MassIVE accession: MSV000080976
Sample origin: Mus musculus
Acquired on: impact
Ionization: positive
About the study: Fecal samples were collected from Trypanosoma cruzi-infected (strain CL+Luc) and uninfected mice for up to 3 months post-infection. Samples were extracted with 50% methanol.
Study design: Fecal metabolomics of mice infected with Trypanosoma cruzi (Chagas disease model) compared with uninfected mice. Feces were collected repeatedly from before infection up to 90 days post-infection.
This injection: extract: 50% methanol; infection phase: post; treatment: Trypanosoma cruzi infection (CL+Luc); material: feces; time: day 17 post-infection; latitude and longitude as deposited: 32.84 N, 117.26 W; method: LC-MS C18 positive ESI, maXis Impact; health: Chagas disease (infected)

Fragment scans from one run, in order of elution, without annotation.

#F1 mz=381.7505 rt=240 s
• 86.103=27
• 120.087=100
• 121.091=12
• 147.050=24
• 175.126=18
• 176.112=23
• 183.155=16
• 187.149=39
• 207.070=12
• 271.180=15

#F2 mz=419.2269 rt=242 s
• 137.067=8
• 159.096=6
• 161.063=4
• 167.075=9
• 181.053=5
• 242.097=9
• 347.207=100
• 348.210=21
• 349.212=4
• 419.228=79

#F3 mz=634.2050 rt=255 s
• 345.147=4
• 518.227=3
• 522.251=3
• 534.221=13
• 535.221=4
• 536.236=100
• 537.240=33
• 538.237=8
• 554.246=9
• 555.249=3

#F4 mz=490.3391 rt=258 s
• 85.036=11
• 86.103=11
• 120.087=23
• 233.168=15
• 263.142=9
• 265.222=11
• 275.209=12
• 293.215=28
• 367.185=9
• 490.341=100

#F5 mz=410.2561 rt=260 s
• 85.035=22
• 123.050=47
• 145.035=32
• 147.050=100
• 177.060=84
• 249.154=30
• 369.068=53
• 370.073=16
• 387.080=65
• 410.256=43

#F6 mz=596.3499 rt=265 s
• 337.256=7
• 343.169=47
• 344.176=100
• 345.180=38
• 462.270=14
• 468.251=19
• 469.258=18
• 470.267=25
• 593.335=31
• 594.338=16

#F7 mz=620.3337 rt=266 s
• 148.009=47
• 206.123=100
• 277.195=75
• 395.260=37
• 454.272=69
• 466.236=37
• 472.283=62
• 484.251=51
• 502.261=50
• 520.273=60

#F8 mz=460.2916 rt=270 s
• 84.052=36
• 130.056=97
• 137.065=22
• 148.066=100
• 191.075=43
• 277.221=26
• 304.192=17
• 372.155=16
• 373.148=20
• 393.160=17

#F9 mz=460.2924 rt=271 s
• 84.051=26
• 102.063=16
• 130.055=100
• 137.066=10
• 148.066=68
• 277.220=16
• 372.155=12
• 373.148=15
• 384.154=10
• 460.287=8

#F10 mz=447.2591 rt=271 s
• 110.078=6
• 134.035=6
• 137.066=6
• 177.061=5
• 250.147=5
• 293.214=5
• 375.238=92
• 376.243=20
• 445.256=7
• 447.258=100

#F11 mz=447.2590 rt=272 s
• 110.077=4
• 134.034=4
• 137.066=5
• 140.112=4
• 156.083=4
• 351.185=4
• 375.238=100
• 376.241=20
• 445.265=4
• 447.259=91

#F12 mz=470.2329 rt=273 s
• 110.078=15
• 156.083=13
• 247.092=12
• 345.147=100
• 346.152=20
• 347.166=10
• 351.187=14
• 369.195=9
• 467.215=21
• 468.310=26

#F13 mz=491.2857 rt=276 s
• 116.079=4
• 233.170=11
• 261.165=6
• 351.188=7
• 369.198=10
• 387.208=4
• 419.264=67
• 420.267=16
• 489.320=4
• 491.286=100

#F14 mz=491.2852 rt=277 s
• 86.104=3
• 233.169=6
• 261.163=3
• 351.187=5
• 367.133=5
• 369.199=7
• 419.263=70
• 420.269=22
• 489.316=3
• 491.286=100

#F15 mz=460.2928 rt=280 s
• 84.052=28
• 102.061=19
• 130.056=100
• 131.058=8
• 132.108=9
• 144.106=10
• 148.066=82
• 228.053=16
• 315.082=8
• 389.218=38

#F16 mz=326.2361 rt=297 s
• 86.103=100
• 91.061=21
• 93.077=29
• 107.092=35
• 132.107=41
• 133.108=70
• 135.123=45
• 149.138=38
• 159.124=41
• 177.132=30

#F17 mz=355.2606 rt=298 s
• 119.092=26
• 133.107=31
• 145.107=25
• 147.123=34
• 159.123=80
• 161.138=29
• 173.138=24
• 199.152=26
• 213.167=27
• 355.264=100

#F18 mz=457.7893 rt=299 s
• 85.034=12
• 149.102=10
• 159.123=13
• 355.266=24
• 389.255=100
• 390.257=12
• 429.234=10
• 431.267=12
• 447.247=16
• 449.275=11

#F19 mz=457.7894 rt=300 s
• 147.123=13
• 149.100=12
• 149.137=12
• 355.264=24
• 389.254=100
• 390.256=12
• 409.188=10
• 429.238=14
• 431.266=19
• 447.242=19

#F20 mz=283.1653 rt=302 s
• 105.076=19
• 159.122=27
• 161.139=14
• 187.110=17
• 200.118=20
• 206.120=47
• 215.124=84
• 224.130=100
• 233.135=47
• 271.125=17

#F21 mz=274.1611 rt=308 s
• 95.093=28
• 105.077=24
• 107.092=24
• 133.108=28
• 159.124=44
• 200.118=28
• 206.119=43
• 215.123=83
• 224.129=100
• 233.132=26

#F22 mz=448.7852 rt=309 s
• 159.123=13
• 161.138=8
• 337.258=8
• 355.266=28
• 427.220=8
• 429.235=30
• 430.234=8
• 445.228=15
• 446.282=7
• 447.245=100

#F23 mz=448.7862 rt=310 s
• 133.108=8
• 159.123=13
• 355.267=23
• 356.270=8
• 373.278=7
• 411.224=7
• 429.234=25
• 430.238=7
• 445.229=10
• 447.245=100

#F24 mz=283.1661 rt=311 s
• 95.093=12
• 145.108=15
• 159.123=21
• 196.101=15
• 200.119=16
• 206.121=31
• 215.125=67
• 224.130=100
• 233.135=27
• 269.112=15

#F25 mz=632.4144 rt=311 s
• 353.251=11
• 355.267=54
• 356.270=13
• 373.278=20
• 429.235=13
• 445.228=13
• 447.244=40
• 448.248=14
• 465.255=18
• 632.415=100

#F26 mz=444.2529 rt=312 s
• 122.066=19
• 130.056=35
• 138.097=100
• 140.112=15
• 148.067=28
• 207.152=17
• 251.181=67
• 355.267=12
• 429.237=19
• 444.251=19

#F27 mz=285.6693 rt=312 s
• 95.092=12
• 159.122=14
• 161.138=10
• 187.112=10
• 196.100=14
• 200.119=12
• 206.119=29
• 215.125=62
• 224.130=100
• 233.134=32

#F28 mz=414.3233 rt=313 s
• 85.036=100
• 86.039=9
• 135.123=10
• 137.102=10
• 144.109=21
• 161.139=10
• 175.154=9
• 203.149=9
• 221.158=16
• 414.323=93

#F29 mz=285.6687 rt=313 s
• 95.092=14
• 159.122=12
• 187.111=11
• 196.100=13
• 200.118=14
• 203.107=10
• 206.120=31
• 215.124=68
• 224.130=100
• 233.135=30

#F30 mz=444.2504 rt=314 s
• 122.066=20
• 130.056=30
• 138.098=100
• 140.115=19
• 145.106=20
• 148.068=22
• 159.123=18
• 251.181=54
• 279.174=17
• 444.249=29

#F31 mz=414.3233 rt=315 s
• 81.076=7
• 85.035=71
• 95.092=11
• 109.107=9
• 121.106=8
• 144.108=15
• 159.121=10
• 217.199=8
• 221.157=13
• 414.325=100

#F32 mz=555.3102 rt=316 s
• 85.036=7
• 105.076=7
• 119.092=6
• 130.056=16
• 130.092=7
• 144.107=15
• 189.168=17
• 333.210=12
• 553.297=10
• 555.312=100

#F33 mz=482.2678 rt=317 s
• 158.102=10
• 176.112=28
• 188.148=10
• 289.195=25
• 290.198=7
• 317.184=15
• 335.192=100
• 336.196=17
• 353.202=71
• 354.207=10

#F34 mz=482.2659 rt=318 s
• 86.104=7
• 158.102=8
• 176.112=25
• 188.149=11
• 289.194=24
• 317.183=16
• 335.193=100
• 336.196=17
• 353.203=75
• 354.206=11

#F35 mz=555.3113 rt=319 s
• 85.036=12
• 119.093=8
• 130.057=16
• 133.108=7
• 144.108=12
• 189.170=13
• 203.185=8
• 333.211=19
• 553.296=9
• 555.312=100

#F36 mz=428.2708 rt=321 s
• 145.107=6
• 147.122=8
• 159.122=8
• 213.168=6
• 245.157=6
• 247.173=7
• 355.266=100
• 356.269=28
• 373.277=15
• 411.223=16

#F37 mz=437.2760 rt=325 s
• 204.180=28
• 267.211=27
• 276.199=20
• 335.192=23
• 353.205=24
• 355.266=100
• 356.267=33
• 407.172=19
• 409.184=41
• 427.196=37

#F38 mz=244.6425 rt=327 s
• 81.078=26
• 91.061=24
• 97.974=41
• 105.076=42
• 107.092=40
• 145.107=27
• 170.083=55
• 206.119=42
• 215.125=25
• 224.129=100

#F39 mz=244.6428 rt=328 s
• 97.975=38
• 105.077=59
• 107.092=49
• 119.091=33
• 145.107=45
• 169.075=34
• 170.085=45
• 206.119=34
• 224.129=100
• 233.134=36

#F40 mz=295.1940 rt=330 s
• 107.092=20
• 123.050=100
• 159.122=10
• 170.084=12
• 174.098=16
• 203.114=14
• 206.122=12
• 215.125=13
• 224.129=48
• 233.133=23

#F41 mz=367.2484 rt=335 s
• 85.036=4
• 121.108=5
• 161.138=4
• 193.951=6
• 271.130=4
• 334.319=6
• 348.298=5
• 365.231=20
• 365.272=24
• 367.248=100

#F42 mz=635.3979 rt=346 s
• 325.236=1
• 337.237=1
• 536.229=1
• 563.378=19
• 564.380=6
• 565.385=1
• 635.398=100

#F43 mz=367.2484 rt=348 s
• 85.037=15
• 121.108=4
• 123.050=6
• 133.107=3
• 144.108=4
• 149.066=4
• 159.123=4
• 365.234=4
• 365.267=13
• 367.250=100

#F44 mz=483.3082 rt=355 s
• 209.120=7
• 228.054=5
• 299.144=5
• 335.194=12
• 353.203=13
• 409.349=7
• 460.206=4
• 478.215=5
• 481.294=10
• 483.310=100

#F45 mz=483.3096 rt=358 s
• 189.132=3
• 333.242=6
• 335.194=9
• 353.204=9
• 442.197=3
• 460.206=7
• 467.212=3
• 478.213=16
• 481.295=6
• 483.312=100

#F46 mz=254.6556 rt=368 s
• 93.077=55
• 95.092=47
• 105.077=46
• 107.093=60
• 109.108=54
• 170.084=64
• 203.064=48
• 207.059=56
• 217.080=62
• 225.137=100

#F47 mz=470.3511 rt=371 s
• 85.036=36
• 121.108=14
• 133.108=7
• 135.123=18
• 144.108=7
• 277.221=28
• 361.239=9
• 379.252=12
• 447.244=8
• 470.350=100

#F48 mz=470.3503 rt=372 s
• 85.036=42
• 121.107=16
• 135.124=12
• 144.108=12
• 149.138=8
• 259.210=8
• 277.221=40
• 379.251=13
• 447.248=9
• 470.350=100

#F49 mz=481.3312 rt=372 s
• 184.079=12
• 306.282=39
• 307.287=15
• 335.196=5
• 353.204=5
• 397.274=7
• 437.268=11
• 438.273=5
• 450.263=8
• 481.332=100

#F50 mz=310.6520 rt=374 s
• 123.050=65
• 159.123=19
• 202.022=20
• 220.032=20
• 222.047=18
• 230.016=17
• 238.044=37
• 240.056=26
• 248.028=45
• 266.039=100

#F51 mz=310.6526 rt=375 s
• 123.050=51
• 145.105=15
• 220.033=22
• 222.049=23
• 230.016=16
• 238.041=40
• 240.058=27
• 248.028=49
• 266.037=100
• 284.048=15

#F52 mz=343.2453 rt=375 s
• 81.078=5
• 105.074=4
• 107.091=4
• 121.107=6
• 135.123=4
• 149.139=3
• 277.222=5
• 325.232=5
• 335.193=8
• 343.249=100

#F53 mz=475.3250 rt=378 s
• 240.105=3
• 306.283=7
• 337.209=3
• 337.276=5
• 431.251=5
• 439.280=6
• 449.259=10
• 450.262=3
• 467.268=3
• 475.326=100

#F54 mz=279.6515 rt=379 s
• 86.104=31
• 95.093=22
• 104.114=27
• 112.997=21
• 125.006=43
• 133.107=21
• 154.947=26
• 184.079=100
• 190.969=22
• 240.103=33

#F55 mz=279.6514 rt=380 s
• 93.076=30
• 104.113=47
• 125.005=74
• 136.936=22
• 154.948=33
• 172.955=21
• 180.961=20
• 184.078=100
• 198.972=22
• 240.105=24

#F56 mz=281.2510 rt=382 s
• 86.104=31
• 95.092=33
• 104.114=33
• 125.005=44
• 136.936=32
• 149.019=29
• 154.948=36
• 172.958=49
• 184.078=100
• 198.972=35

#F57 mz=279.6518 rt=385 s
• 104.114=51
• 112.997=25
• 125.006=30
• 131.008=20
• 136.937=23
• 154.948=20
• 180.962=25
• 184.079=100
• 198.973=27
• 216.983=24

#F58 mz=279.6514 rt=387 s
• 104.114=44
• 112.998=14
• 125.006=24
• 131.007=21
• 136.937=18
• 172.957=14
• 180.964=18
• 184.078=100
• 198.973=20
• 216.983=19

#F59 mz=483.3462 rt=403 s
• 89.067=4
• 133.092=7
• 147.120=3
• 308.303=10
• 309.306=5
• 313.281=5
• 339.294=12
• 355.219=4
• 481.295=37
• 483.346=100

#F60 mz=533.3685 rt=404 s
• 109.105=1
• 131.078=1
• 337.210=2
• 355.222=1
• 356.219=2
• 497.323=6
• 497.821=3
• 507.264=2
• 531.341=3
• 533.367=100

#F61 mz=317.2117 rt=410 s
• 97.108=23
• 105.077=36
• 107.091=24
• 128.991=30
• 133.107=31
• 147.121=21
• 243.096=55
• 244.098=24
• 261.105=100
• 317.209=90

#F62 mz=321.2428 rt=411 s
• 93.076=31
• 95.092=41
• 107.093=40
• 109.106=31
• 135.121=28
• 149.138=32
• 243.094=59
• 261.104=100
• 319.197=62
• 321.241=51

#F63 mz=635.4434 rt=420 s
• 261.106=3
• 319.196=1
• 337.207=12
• 338.210=3
• 353.200=2
• 355.219=30
• 356.224=7
• 357.227=1
• 373.227=3
• 635.436=100

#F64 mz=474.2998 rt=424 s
• 131.074=4
• 165.096=11
• 177.095=5
• 201.013=4
• 337.205=5
• 438.290=27
• 438.791=23
• 439.292=7
• 471.341=4
• 474.302=100

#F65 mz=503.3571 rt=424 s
• 104.113=4
• 184.077=2
• 433.266=5
• 451.278=8
• 467.292=3
• 467.794=2
• 500.343=1
• 500.380=2
• 501.359=8
• 503.356=100

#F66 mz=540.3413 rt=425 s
• 103.043=2
• 117.098=2
• 131.077=3
• 177.117=2
• 419.222=2
• 504.332=6
• 504.826=3
• 511.340=3
• 511.835=2
• 540.340=100

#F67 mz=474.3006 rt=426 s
• 119.089=4
• 131.074=7
• 165.097=5
• 201.100=7
• 355.221=4
• 438.237=5
• 438.292=26
• 438.794=27
• 439.293=5
• 474.303=100

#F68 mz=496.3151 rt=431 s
• 98.990=3
• 117.059=3
• 133.092=3
• 155.016=6
• 184.079=12
• 460.304=3
• 467.808=3
• 493.328=2
• 496.314=100

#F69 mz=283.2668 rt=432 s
• 81.077=56
• 83.093=70
• 93.077=68
• 95.092=60
• 97.072=47
• 97.108=62
• 107.092=87
• 121.107=74
• 135.122=100
• 149.138=54

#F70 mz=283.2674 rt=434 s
• 83.093=65
• 93.077=62
• 95.092=68
• 97.071=51
• 97.109=62
• 107.092=65
• 109.107=48
• 121.107=82
• 135.123=100
• 149.138=62

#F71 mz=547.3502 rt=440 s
• 104.113=3
• 146.989=3
• 184.077=5
• 341.307=3
• 375.202=2
• 487.281=11
• 488.286=3
• 511.839=2
• 518.345=2
• 547.348=100

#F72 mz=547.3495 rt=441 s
• 87.052=2
• 104.115=6
• 184.078=10
• 317.160=2
• 433.249=3
• 487.283=16
• 488.285=5
• 511.341=4
• 511.843=2
• 547.347=100

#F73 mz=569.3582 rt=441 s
• 117.096=3
• 131.076=2
• 361.176=2
• 419.227=2
• 477.263=2
• 513.307=2
• 533.346=3
• 533.846=2
• 540.370=2
• 569.360=100

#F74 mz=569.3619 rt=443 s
• 89.068=3
• 131.076=2
• 361.186=3
• 513.290=3
• 533.355=4
• 540.356=3
• 569.363=100

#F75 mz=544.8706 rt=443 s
• 104.114=17
• 117.098=14
• 341.309=21
• 487.281=100
• 488.286=27
• 505.325=23
• 511.338=22
• 523.330=28

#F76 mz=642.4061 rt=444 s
• 131.076=21
• 165.097=45
• 339.225=22
• 357.235=20
• 375.246=14
• 469.368=54
• 470.373=18
• 606.398=22
• 606.901=12
• 642.410=100

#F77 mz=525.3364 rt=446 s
• 86.104=3
• 104.113=18
• 125.007=5
• 184.079=100
• 185.080=4
• 258.113=4
• 341.308=6
• 496.338=2
• 506.365=5
• 525.336=56

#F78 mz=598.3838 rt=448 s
• 111.124=3
• 117.098=2
• 131.075=8
• 283.267=2
• 562.372=16
• 562.875=7
• 563.370=3
• 569.885=3
• 595.390=2
• 598.384=100

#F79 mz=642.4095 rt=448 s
• 117.096=4
• 165.096=15
• 175.140=4
• 199.027=4
• 346.276=4
• 357.233=4
• 469.371=24
• 470.368=7
• 606.397=5
• 642.411=100

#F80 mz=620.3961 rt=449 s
• 117.096=3
• 131.075=3
• 165.098=4
• 175.138=4
• 584.387=5
• 584.888=6
• 591.904=2
• 617.395=1
• 620.397=100

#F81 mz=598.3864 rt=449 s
• 103.047=2
• 117.097=5
• 131.075=2
• 175.140=4
• 303.145=2
• 562.375=7
• 562.872=4
• 563.381=2
• 569.383=1
• 598.384=100

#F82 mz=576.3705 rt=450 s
• 103.045=2
• 108.095=2
• 117.099=3
• 131.078=4
• 175.138=4
• 540.361=14
• 540.864=5
• 541.873=3
• 573.359=2
• 576.370=100

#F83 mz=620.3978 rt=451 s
• 87.052=2
• 117.096=4
• 165.096=2
• 175.138=4
• 233.179=2
• 584.388=3
• 591.398=3
• 591.897=2
• 617.426=2
• 620.397=100

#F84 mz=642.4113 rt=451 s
• 165.096=10
• 175.140=3
• 233.181=3
• 346.276=3
• 465.370=3
• 469.366=12
• 470.371=3
• 606.394=4
• 613.402=3
• 642.412=100

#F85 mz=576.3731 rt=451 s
• 99.087=2
• 103.046=2
• 117.095=2
• 175.141=2
• 375.207=2
• 540.362=3
• 540.863=2
• 541.370=2
• 547.367=2
• 576.371=100

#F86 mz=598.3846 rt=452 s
• 103.046=2
• 117.098=2
• 175.138=2
• 233.179=2
• 419.232=2
• 477.276=2
• 562.376=1
• 562.869=2
• 569.380=2
• 598.384=100

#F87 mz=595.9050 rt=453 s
• 103.046=87
• 131.078=84
• 175.137=76
• 419.230=92
• 535.304=83
• 562.377=98
• 569.379=100
• 569.884=78
• 592.401=82
• 593.354=78

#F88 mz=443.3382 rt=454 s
• 109.106=9
• 121.106=7
• 133.106=6
• 135.121=4
• 147.120=4
• 151.081=7
• 159.122=4
• 165.097=11
• 175.152=6
• 443.336=100

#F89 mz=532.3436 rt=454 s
• 115.081=4
• 131.079=8
• 496.333=43
• 496.838=32
• 497.336=10
• 532.343=100

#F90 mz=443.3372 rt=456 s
• 109.111=5
• 121.106=4
• 136.082=5
• 147.123=5
• 149.138=6
• 151.080=4
• 165.095=11
• 187.153=4
• 201.169=4
• 443.338=100

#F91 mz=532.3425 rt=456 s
• 131.076=8
• 496.329=39
• 496.834=17
• 497.338=6
• 532.341=100

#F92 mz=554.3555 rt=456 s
• 99.090=2
• 233.181=2
• 331.173=2
• 389.211=2
• 518.351=3
• 518.843=2
• 525.354=4
• 525.856=3
• 551.344=2
• 554.355=100

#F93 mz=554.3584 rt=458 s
• 117.063=2
• 117.099=2
• 313.283=2
• 331.171=2
• 389.212=2
• 447.258=3
• 518.354=2
• 525.352=5
• 525.844=3
• 554.356=100

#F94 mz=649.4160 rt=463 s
• 117.097=5
• 131.075=2
• 175.137=3
• 326.307=3
• 348.294=2
• 521.287=2
• 613.897=3
• 620.417=3
• 620.919=2
• 649.416=100

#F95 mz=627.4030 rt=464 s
• 117.096=4
• 175.138=3
• 335.192=2
• 361.183=1
• 419.236=2
• 477.272=2
• 591.387=1
• 591.892=1
• 598.403=3
• 627.403=100

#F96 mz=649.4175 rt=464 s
• 117.097=4
• 175.139=3
• 233.180=2
• 326.305=2
• 348.290=2
• 389.249=2
• 591.389=2
• 637.379=3
• 647.450=3
• 649.416=100

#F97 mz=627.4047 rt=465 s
• 103.046=2
• 117.098=3
• 175.140=3
• 313.208=2
• 361.188=2
• 389.254=2
• 419.224=3
• 477.272=2
• 598.394=2
• 627.404=100

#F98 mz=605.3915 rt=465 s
• 103.045=2
• 117.097=4
• 165.097=7
• 175.139=3
• 433.243=2
• 549.320=2
• 569.378=2
• 576.899=2
• 603.402=2
• 605.391=100

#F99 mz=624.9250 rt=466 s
• 103.045=32
• 117.097=61
• 175.138=33
• 313.203=17
• 361.188=18
• 419.223=18
• 593.357=18
• 598.395=27
• 621.413=26
• 622.033=100

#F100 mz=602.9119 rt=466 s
• 103.045=43
• 117.098=100
• 165.094=64
• 175.137=69
• 233.179=50
• 375.204=75
• 491.289=76
• 569.384=49
• 576.389=79
• 601.357=53
